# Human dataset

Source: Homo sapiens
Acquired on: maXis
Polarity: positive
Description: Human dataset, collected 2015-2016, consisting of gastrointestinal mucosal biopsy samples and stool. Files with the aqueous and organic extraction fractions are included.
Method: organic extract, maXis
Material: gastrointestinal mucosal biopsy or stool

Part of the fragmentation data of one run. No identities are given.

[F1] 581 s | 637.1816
581.1277;100, 393.0081;48, 525.0749;43, 336.9568;42, 582.1292;32, 637.1776;29, 526.0773;10, 147.0881;10, 469.0227;8, 394.0105;7,
238.9987;6, 583.1297;5, 337.9591;5, 295.0492;3, 470.0256;2

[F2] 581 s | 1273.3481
637.1779;100, 581.1258;36, 638.1799;33, 582.1298;11, 639.1823;7, 525.0743;4, 583.1295;2

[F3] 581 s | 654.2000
581.1263;100, 637.1770;74, 582.1279;33, 525.0731;28, 638.1811;24, 393.0072;22, 336.9553;12, 526.0768;7, 583.1291;6, 639.1813;6,
147.0869;5, 394.0110;4, 469.0229;3, 189.1264;2, 337.9560;2

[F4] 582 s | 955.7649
637.1770;100, 581.1259;70, 638.1800;36, 582.1292;20, 525.0730;17, 639.1819;8, 393.0065;7, 583.1317;5, 336.9542;4, 526.0770;4

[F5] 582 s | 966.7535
659.1544;100, 637.1763;89, 581.1245;64, 660.1562;38, 638.1793;38, 582.1281;26, 393.0076;9, 525.0705;9, 583.1319;8, 639.1804;8,
661.1581;7, 526.0757;5, 640.1827;4, 336.9594;4, 584.1503;3, 394.0106;3, 662.1616;3, 659.2426;2, 469.0230;2, 678.1678;2,
677.1540;2

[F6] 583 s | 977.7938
659.1879;100, 660.1901;34, 637.2093;12, 661.1918;10, 581.1570;6, 184.0448;6, 638.2084;6, 659.6913;3, 393.0242;3, 465.0408;3,
662.1975;2, 525.1012;2, 640.2320;2, 338.0568;2, 341.1164;2, 700.2006;2

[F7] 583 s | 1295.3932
659.1871;100, 660.1900;54, 637.2084;15, 638.2108;8, 661.1899;8, 184.0487;6, 662.2000;4, 659.2894;4, 700.2130;3, 977.3192;3,
581.1709;3, 659.2758;3, 663.2529;3, 677.2102;3, 1295.3811;3, 663.1863;2, 603.4418;2, 664.5229;2, 659.7571;2, 657.2213;2,
605.4594;2, 923.8665;2

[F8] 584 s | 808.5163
184.0587;100, 146.9696;30, 808.5146;26, 625.4647;21, 749.4457;19, 626.4675;10, 603.4857;8, 750.4509;7, 604.4863;5, 605.4935;3,
124.9900;3, 185.0602;3, 751.4481;3, 265.2315;2, 627.4772;2

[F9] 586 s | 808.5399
184.0644;100, 146.9748;44, 808.5419;28, 625.4822;27, 749.4700;20, 626.4856;16, 603.5016;15, 750.4716;8, 604.5074;7, 605.5143;4,
185.0661;4, 751.4789;3, 465.2201;3, 124.9915;3, 627.4913;3, 467.2368;3, 207.9884;3, 504.3186;2, 625.5993;2, 164.9846;2,
98.9812;2, 282.2594;2

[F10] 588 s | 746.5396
184.0661;100, 605.5240;40, 606.5290;19, 185.0693;9, 603.5051;7, 577.4920;6, 124.9956;5, 744.5653;5, 607.5297;5, 339.2753;4,
111.1128;4, 265.2407;4, 112.1149;4, 604.5152;3, 310.2946;3, 267.2583;3, 308.2826;3, 135.0857;3, 114.0914;3, 380.7598;2,
504.3235;2, 273.9446;2

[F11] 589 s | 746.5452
184.0680;100, 605.5288;36, 606.5319;17, 603.5067;9, 339.2813;7, 308.2887;6, 124.9954;6, 185.0703;5, 563.5169;4, 577.4978;4,
265.2397;4, 109.0961;4, 607.5401;4, 267.2593;4, 744.5798;3, 151.1457;3, 247.2350;3, 342.3022;3, 341.3008;3, 505.3243;3,
123.1144;3, 110.9695;3

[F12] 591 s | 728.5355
337.2626;100, 339.2757;78, 184.0698;51, 340.2808;41, 587.5201;32, 589.5336;30, 308.2842;29, 338.2685;27, 109.0985;22, 307.2911;21,
161.1244;21, 464.3119;20, 263.2265;19, 590.5390;15, 591.5375;14, 235.2038;14, 305.2721;13, 306.2764;13, 264.2761;13, 393.3592;12,
147.1263;12, 277.6941;12

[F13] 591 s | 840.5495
184.0676;100, 655.5440;35, 656.5469;20, 657.5507;14, 341.2955;13, 653.5308;11, 305.9680;11, 577.4971;11, 185.0737;10, 654.5287;8,
578.5122;7, 580.5316;6, 227.1738;6, 136.1240;6, 495.3940;6, 109.1020;6, 579.5171;5, 143.0846;5, 173.1332;5, 249.2482;5,
409.3347;5, 506.3448;5

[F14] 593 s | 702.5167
184.0668;100, 339.2781;51, 659.2634;44, 340.2802;39, 660.2741;24, 563.5219;19, 364.2475;19, 266.2783;14, 265.2438;14, 279.2583;14,
93.0663;13, 677.2901;13, 313.2635;12, 125.1306;11, 297.2752;11, 304.3008;11, 542.3046;11, 197.0392;10, 314.2669;10, 392.2986;10,
121.1003;10, 123.0823;10

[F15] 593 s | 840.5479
184.0676;100, 655.5438;49, 656.5464;31, 653.5244;13, 657.5542;11, 109.0983;9, 579.5147;8, 185.0728;8, 577.5021;6, 421.2675;6,
655.4274;6, 654.5445;6, 447.2819;6, 161.1241;6, 495.4005;6, 157.1348;6, 353.2736;6, 655.1989;6, 372.1586;6, 203.1688;5,
479.3141;5, 184.1274;5

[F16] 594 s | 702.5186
184.0677;100, 339.2790;86, 563.5222;36, 311.2460;29, 659.2720;29, 340.2792;28, 314.2735;27, 279.2616;19, 265.2445;19, 364.2449;18,
393.2370;15, 660.2689;15, 205.0975;14, 107.0866;14, 135.1217;13, 457.2164;13, 109.0974;13, 402.1399;13, 267.2801;13, 161.0765;12,
280.2732;12, 492.0933;12

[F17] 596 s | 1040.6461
536.4877;100, 264.2610;53, 518.4758;49, 537.4911;38, 506.4799;28, 519.4802;25, 265.2648;14, 272.2495;11, 698.5413;11, 861.5821;10,
252.2585;9, 860.5848;9, 1022.6317;8, 538.4896;8, 282.2734;8, 507.4813;7, 253.2589;7, 273.2575;7, 520.4794;7, 531.0714;6,
259.7274;6, 468.2405;6

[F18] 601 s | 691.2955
691.2930;100, 184.0696;12, 313.2685;7, 126.0537;6, 249.2016;4, 121.0562;4, 109.0689;4, 138.0540;4, 310.9444;4, 476.3716;4,
267.2818;4, 398.1301;4, 406.1980;4, 229.1476;4, 298.2652;4, 221.1102;4, 650.9632;4, 185.0750;4, 194.1052;4, 161.1253;4,
341.2897;3, 421.2213;3

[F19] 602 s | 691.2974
691.2966;100, 313.2640;7, 204.0852;5, 689.4581;5, 425.7711;4, 314.2663;4, 453.7583;4, 492.0619;4, 331.2415;4, 184.0681;4,
430.1216;4, 221.1286;4, 171.1109;4, 240.9902;4, 293.2819;4, 315.1902;4, 461.2453;4, 596.5725;4, 602.3054;4, 261.1723;4,
302.8216;4, 503.8337;4

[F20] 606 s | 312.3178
312.3179;100, 117.1085;14, 116.1025;14, 149.0150;12, 102.0888;11, 209.0314;10, 229.1295;10, 131.1273;10, 148.0882;9, 174.9908;8,
255.1318;8, 230.1386;8, 256.1081;8, 155.0103;8, 213.0828;8, 295.2177;8, 161.0168;7, 239.0894;7, 281.0477;7, 142.0742;7,
140.9605;7, 173.0896;7

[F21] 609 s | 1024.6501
520.4943;100, 264.2616;71, 521.4979;39, 502.4901;21, 282.2721;18, 1006.6411;12, 265.2652;11, 520.5494;9, 538.5038;9, 490.4896;9,
1007.6310;7, 256.2562;7, 504.4876;6, 522.4934;6, 247.2349;6, 503.4874;6, 252.2633;6, 845.6266;5, 283.2721;5, 782.5551;5,
168.9952;5, 844.5978;5

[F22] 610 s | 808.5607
146.9779;100, 808.5596;69, 625.4994;58, 184.0684;49, 749.4875;46, 626.5021;27, 603.5173;24, 750.4915;21, 604.5215;9, 627.5064;9,
751.4936;6, 147.9806;5, 465.2239;4, 605.5261;3, 267.2615;3, 467.2401;3, 443.2412;2

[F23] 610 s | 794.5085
184.0678;100, 611.4467;67, 735.4351;33, 612.4489;27, 606.5354;24, 794.5045;19, 605.5341;18, 736.4426;15, 613.4572;10, 146.9789;10,
185.0718;9, 737.4553;8, 607.5424;8, 341.2888;4, 655.5530;4, 608.5421;4, 614.4653;3, 104.1033;3, 352.2729;3, 415.2177;3,
186.0704;3, 109.0969;3

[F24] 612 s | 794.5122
184.0695;100, 611.4506;75, 606.5379;38, 735.4387;36, 605.5340;28, 612.4559;26, 736.4413;22, 607.5427;19, 146.9792;17, 794.5091;14,
613.4631;12, 265.2460;8, 655.5507;7, 124.9955;6, 185.0708;6, 342.2995;6, 737.4748;5, 733.4943;5, 656.5492;5, 186.0691;5,
266.2429;5, 341.2897;4

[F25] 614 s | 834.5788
184.0693;100, 146.9767;26, 834.5725;13, 832.5580;12, 653.5579;12, 652.5103;11, 649.5067;11, 651.5142;10, 775.5049;10, 650.4935;9,
577.4904;9, 776.5641;8, 184.0965;8, 310.1751;8, 629.5303;8, 183.1760;7, 339.2831;7, 777.5621;7, 341.1223;7, 449.3915;7,
339.1354;7, 365.2204;7

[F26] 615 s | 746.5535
184.0698;100, 605.5352;75, 606.5402;32, 607.5406;7, 265.2466;6, 185.0730;6, 308.2872;5, 339.2812;4, 109.0970;4, 603.5167;4,
247.2331;3, 125.1303;3, 604.5292;3, 121.0972;3, 111.1161;3, 577.5089;3, 744.5693;3, 135.1172;3, 267.2619;3, 339.3226;3,
95.0838;3, 342.3008;2

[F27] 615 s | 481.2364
481.2377;100, 479.2992;12, 374.7441;11, 366.2428;10, 97.0987;10, 93.0693;9, 282.9850;9, 193.0855;9, 412.2231;9, 192.7763;9,
166.0452;9, 293.0849;9, 187.0106;8, 349.1762;8, 479.2543;8, 367.2173;8, 418.3478;8, 140.9895;7, 235.0414;7, 428.1540;7,
217.1536;7, 251.0448;7

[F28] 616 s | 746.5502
184.0688;100, 605.5333;62, 606.5367;36, 607.5388;7, 265.2466;7, 124.9965;5, 185.0707;5, 603.5216;5, 109.0988;5, 308.2851;4,
339.2789;4, 267.2606;4, 121.0982;4, 151.1444;3, 744.5648;3, 341.2955;3, 247.2344;3, 604.5150;3, 340.2796;2, 577.5054;2,
605.6209;2, 135.1168;2

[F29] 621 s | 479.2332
479.2350;100, 477.3493;15, 197.9337;11, 104.0989;11, 135.1145;11, 354.2429;11, 299.1754;10, 137.0918;10, 167.1271;10, 142.9551;10,
190.9988;10, 356.0184;10, 380.2243;9, 188.9987;9, 421.2669;9, 421.9726;9, 116.9741;8, 433.0901;8, 151.0567;8, 183.9099;8,
190.8642;8, 248.8731;8

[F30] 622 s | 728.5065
339.2640;100, 337.2493;55, 184.0607;37, 587.4977;26, 340.2648;25, 338.2534;22, 393.2628;17, 392.2686;16, 589.5118;14, 294.2956;13,
466.2847;12, 152.1066;11, 121.0959;10, 460.2541;10, 306.9889;10, 185.0789;10, 149.1210;9, 253.2414;9, 659.2775;9, 590.5118;9,
167.1348;8, 327.2579;8

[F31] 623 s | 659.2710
659.2715;100, 184.0580;2, 639.2938;2, 640.2962;2, 514.4124;1, 657.0182;1, 333.2448;1, 185.0750;1, 497.7963;1, 656.3052;1,
508.9360;1, 218.9610;1, 365.6516;1, 401.0213;1, 582.2434;1, 195.1625;1, 229.1565;1, 559.6447;1, 305.0988;1, 479.3009;1,
332.1390;1, 345.2082;1

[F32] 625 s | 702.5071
184.0664;100, 339.2723;53, 313.2606;28, 340.2777;19, 563.5135;14, 185.0672;12, 311.2417;11, 314.2621;11, 279.2564;11, 564.5215;11,
364.2519;10, 309.2854;10, 266.2696;9, 659.2504;8, 492.0858;8, 97.0983;8, 561.4946;8, 661.2600;8, 700.4194;8, 688.3463;8,
165.0871;8, 265.2426;8

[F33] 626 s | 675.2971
675.2975;100, 184.0659;20, 643.2679;8, 331.0991;8, 349.3414;8, 198.9983;7, 302.0909;7, 107.0870;7, 422.0901;7, 223.0501;7,
317.0193;7, 292.2923;6, 269.9655;6, 516.8582;6, 175.0300;6, 346.2719;6, 367.1942;6, 71.0588;6, 155.0126;6, 227.0968;6,
425.2978;6, 475.2219;6

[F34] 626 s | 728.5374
337.2629;100, 339.2791;73, 184.0681;68, 589.5353;35, 307.2931;29, 340.2842;25, 390.2595;24, 338.2650;22, 392.2809;21, 288.2643;19,
294.3166;15, 97.1040;15, 105.0664;14, 590.5460;14, 265.2479;13, 109.1165;13, 121.0984;12, 305.2805;12, 300.1490;12, 428.0734;12,
365.3047;12, 308.2980;12

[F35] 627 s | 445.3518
445.3532;100, 184.0655;20, 172.0163;18, 191.0004;15, 102.0947;15, 242.0024;14, 183.0377;14, 407.0953;13, 153.0169;13, 131.1044;12,
102.1329;12, 201.0477;12, 215.0350;12, 130.9815;12, 356.1657;12, 241.9405;11, 98.9836;11, 167.0318;11, 208.1412;11, 263.1230;11,
164.0117;11, 168.9874;11

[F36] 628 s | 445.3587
445.3588;100, 184.0719;29, 171.0320;21, 340.2921;19, 125.0005;15, 169.0285;12, 177.0051;12, 239.9969;11, 374.1933;11, 148.0272;11,
329.2580;11, 243.1791;10, 140.9198;10, 145.0004;10, 275.0586;10, 318.8919;10, 108.0781;10, 170.9930;10, 210.0641;10, 430.2907;10,
258.0235;9, 167.0005;9

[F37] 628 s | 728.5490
339.2823;100, 337.2693;78, 589.5439;61, 184.0723;42, 392.2888;37, 391.2794;31, 338.2736;29, 340.2888;29, 191.1805;27, 294.3163;20,
307.2990;19, 390.2715;19, 265.2466;18, 590.5504;18, 135.1156;17, 153.1262;16, 711.5441;16, 161.1280;16, 377.0557;16, 305.2713;15,
136.1218;15, 185.0736;15

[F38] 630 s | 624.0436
622.0404;100, 540.0148;13, 477.9977;7, 558.0240;6, 393.9755;5, 475.9991;3, 455.9932;3, 624.0464;3, 413.9823;3, 331.9613;2

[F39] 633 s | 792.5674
605.5521;100, 184.0742;68, 606.5549;65, 607.5552;14, 185.0774;13, 265.2529;10, 352.2879;8, 341.3055;7, 267.2698;7, 339.2927;6,
186.0782;5, 109.1020;5, 268.2736;4, 247.2437;3, 121.1014;3, 606.6381;3, 353.2862;3, 165.1658;3, 95.0873;3, 789.6133;2,
354.3021;2, 137.1328;2

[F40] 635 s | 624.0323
622.0295;100, 540.0051;13, 477.9888;7, 558.0170;5, 475.9926;4, 413.9759;4, 393.9711;3, 415.9696;3, 455.9875;3, 624.0341;3,
478.9884;3, 289.9417;3, 541.0064;2

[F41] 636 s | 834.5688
184.0680;100, 146.9771;37, 651.5079;27, 834.5694;24, 775.4984;15, 577.4949;14, 652.5196;13, 652.5773;13, 650.5495;12, 465.2217;11,
578.4916;9, 776.4860;9, 653.5187;8, 649.4965;8, 263.9525;8, 629.5256;7, 109.0971;7, 777.5770;7, 128.0536;6, 748.4733;6,
179.0968;6, 67.0760;6

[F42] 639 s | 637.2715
637.2723;100, 449.1269;39, 581.2146;13, 450.1294;13, 215.1337;7, 582.2137;7, 239.0323;5, 351.1523;4, 369.1606;4, 337.0151;4,
141.0607;4, 191.0960;3, 184.0640;3, 393.0684;3, 283.0926;3, 287.1265;3, 451.1230;3, 525.1596;3, 227.0384;3, 295.0904;3,
162.1343;3, 241.1806;3

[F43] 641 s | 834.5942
184.0729;100, 651.5298;37, 146.9812;36, 834.5941;15, 652.5311;14, 775.5270;13, 653.5513;13, 776.5780;11, 123.1188;10, 650.5224;10,
649.5120;10, 776.5268;9, 577.5160;8, 629.5463;8, 207.9981;8, 652.5778;8, 777.5953;8, 774.5179;7, 185.0766;7, 605.5598;7,
137.1289;6, 832.5752;6

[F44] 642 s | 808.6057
184.0791;100, 146.9861;23, 808.6080;15, 625.5329;14, 749.5311;11, 626.5374;6, 750.5300;4, 603.5455;4, 208.0051;4, 185.0837;3,
604.5568;2, 627.5468;2, 751.5464;2

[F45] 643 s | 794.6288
184.0787;100, 606.5713;47, 605.5649;22, 607.5746;19, 185.0837;8, 794.6284;8, 608.5800;7, 353.2985;6, 613.5321;5, 146.9852;5,
341.3143;4, 339.2962;4, 266.2637;4, 655.5834;3, 123.1197;3, 265.2615;3, 352.2926;3, 267.2740;3, 125.0043;3, 737.5222;3,
199.2145;2, 356.3117;2

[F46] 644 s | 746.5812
184.0760;100, 605.5576;32, 606.5610;16, 185.0799;6, 607.5645;4, 744.6004;4, 265.2549;4, 125.0033;2, 339.2904;2, 308.2983;2

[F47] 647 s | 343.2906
184.0758;100, 264.2723;74, 125.0021;42, 185.0824;15, 265.2751;12, 256.2667;10, 193.1393;9, 177.1633;7, 266.2807;7, 137.0827;7,
257.1628;7, 98.9862;7, 244.8906;7, 107.0524;7, 167.0798;7, 104.1133;6, 171.1173;6, 268.2875;6, 136.1208;6, 145.1050;6,
137.0431;6, 181.0740;6

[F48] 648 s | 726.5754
542.5020;100, 666.4987;77, 543.5060;40, 667.5006;34, 146.9863;30, 726.5740;27, 337.2813;20, 339.2934;15, 184.0780;12, 544.5157;9,
542.5728;8, 185.0810;8, 502.5149;7, 155.0155;7, 392.3035;7, 587.5564;7, 164.9991;6, 542.6104;6, 148.9895;5, 151.1519;5,
280.2684;5, 186.0819;5

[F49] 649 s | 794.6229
184.0781;100, 606.5669;49, 605.5610;24, 607.5707;12, 794.6222;8, 185.0810;7, 146.9857;7, 339.2978;5, 95.0885;5, 655.5778;4,
265.2645;4, 608.5744;4, 341.3101;4, 352.2911;3, 613.5031;3, 353.2966;3, 268.2805;3, 186.0818;3, 267.2759;3, 155.0131;3,
342.3160;3, 738.5320;2

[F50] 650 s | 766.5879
184.0780;100, 707.5118;51, 146.9855;50, 185.0802;33, 766.5861;32, 264.2752;25, 708.5179;21, 709.5216;17, 164.0115;16, 561.5399;13,
606.5522;11, 109.1053;11, 186.0783;11, 563.5504;10, 280.1423;9, 565.5416;9, 629.5483;9, 725.5172;9, 578.5394;9, 579.5497;9,
138.0568;9, 562.5552;9

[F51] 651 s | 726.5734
542.5024;100, 666.4962;63, 543.5042;48, 184.0779;29, 146.9862;26, 339.2980;24, 667.4995;23, 337.2831;18, 544.5112;15, 186.0817;11,
392.2959;11, 668.5028;11, 503.5192;8, 392.3065;8, 390.2828;8, 185.0808;8, 587.5493;7, 348.6680;6, 95.0882;6, 155.1539;6,
109.1032;6, 307.3090;6

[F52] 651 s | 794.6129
184.0755;100, 606.5593;45, 605.5562;24, 607.5613;18, 794.6144;7, 185.0787;5, 146.9838;5, 339.2923;5, 265.2538;5, 109.1044;4,
267.2721;4, 266.2605;4, 353.2924;4, 341.3059;4, 355.3096;3, 608.5662;3, 135.1156;3, 737.5170;3, 613.5250;3, 655.5635;2,
352.2879;2, 248.2518;2

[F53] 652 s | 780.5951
184.0749;100, 389.3090;86, 392.2947;30, 390.3107;25, 146.9834;17, 185.0767;13, 387.2942;13, 274.0978;12, 723.4899;12, 599.5107;12,
307.3029;11, 294.3169;10, 639.5739;10, 724.5069;9, 600.5046;9, 308.3035;8, 107.0840;7, 119.0870;7, 393.2914;7, 264.2708;7,
780.5897;6, 641.5899;5

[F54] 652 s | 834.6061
184.0754;100, 146.9837;48, 775.5361;32, 834.6058;29, 651.5421;27, 652.5394;16, 777.5969;15, 629.5516;15, 652.5986;14, 776.5333;13,
776.5477;11, 239.2393;11, 109.1018;11, 774.5768;11, 185.0781;10, 776.5892;10, 832.5916;9, 605.5588;7, 777.5338;7, 147.9871;7,
365.1976;7, 576.5056;7

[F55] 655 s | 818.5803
184.0711;100, 633.5698;28, 185.0743;14, 634.5763;11, 186.0759;9, 631.5571;8, 630.5430;7, 124.9984;7, 635.5826;6, 632.5593;5,
109.1005;4, 146.9799;4, 816.5709;4, 153.1246;4, 606.5424;4, 187.0798;4, 352.2840;3, 371.3413;3, 757.4990;3, 760.5184;3,
265.2520;3, 121.0997;3

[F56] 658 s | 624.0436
622.0397;100, 540.0153;13, 477.9967;5, 475.9995;4, 558.0231;4, 624.0442;4, 455.9937;4, 415.9776;3, 393.9749;3

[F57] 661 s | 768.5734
184.0707;100, 146.9805;72, 709.5008;67, 768.5735;41, 707.4875;32, 627.5240;28, 710.5021;25, 766.5638;25, 708.4912;18, 628.5235;16,
164.0052;16, 711.5176;16, 563.5316;16, 361.2654;16, 195.0004;14, 150.1312;12, 389.2903;11, 123.1150;10, 204.0849;10, 605.5500;10,
631.5635;10, 185.0735;9

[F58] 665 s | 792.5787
605.5602;100, 184.0770;66, 606.5638;55, 607.5657;13, 352.2897;9, 185.0812;8, 341.3113;7, 265.2581;6, 267.2722;6, 339.2958;6,
121.1035;5, 354.3019;5, 186.0821;4, 266.2630;4, 340.2977;4, 608.5654;3, 342.3144;3, 151.1500;3, 95.0887;3, 123.1192;3,
163.1517;2, 135.1206;2

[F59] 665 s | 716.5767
184.0772;100, 264.2727;38, 252.2717;13, 265.2751;11, 518.5018;9, 339.2943;8, 282.2851;6, 536.5104;5, 125.0032;4, 519.5037;4,
506.4925;3, 537.5081;3, 698.5706;3, 577.5221;3, 340.2961;3, 520.5111;3, 272.2604;3, 507.5065;2, 185.0794;2, 341.3016;2,
248.2473;2

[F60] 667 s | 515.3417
403.2145;100, 347.1479;95, 291.0864;51, 348.1525;25, 459.2760;23, 404.2184;21, 197.0431;18, 292.0886;13, 95.0926;13, 199.0094;12,
373.2828;12, 179.0281;11, 301.1452;11, 101.0626;10, 403.2656;10, 271.1086;10, 346.1544;10, 377.2838;10, 239.2377;10, 106.0526;9,
251.1581;9, 107.0539;9
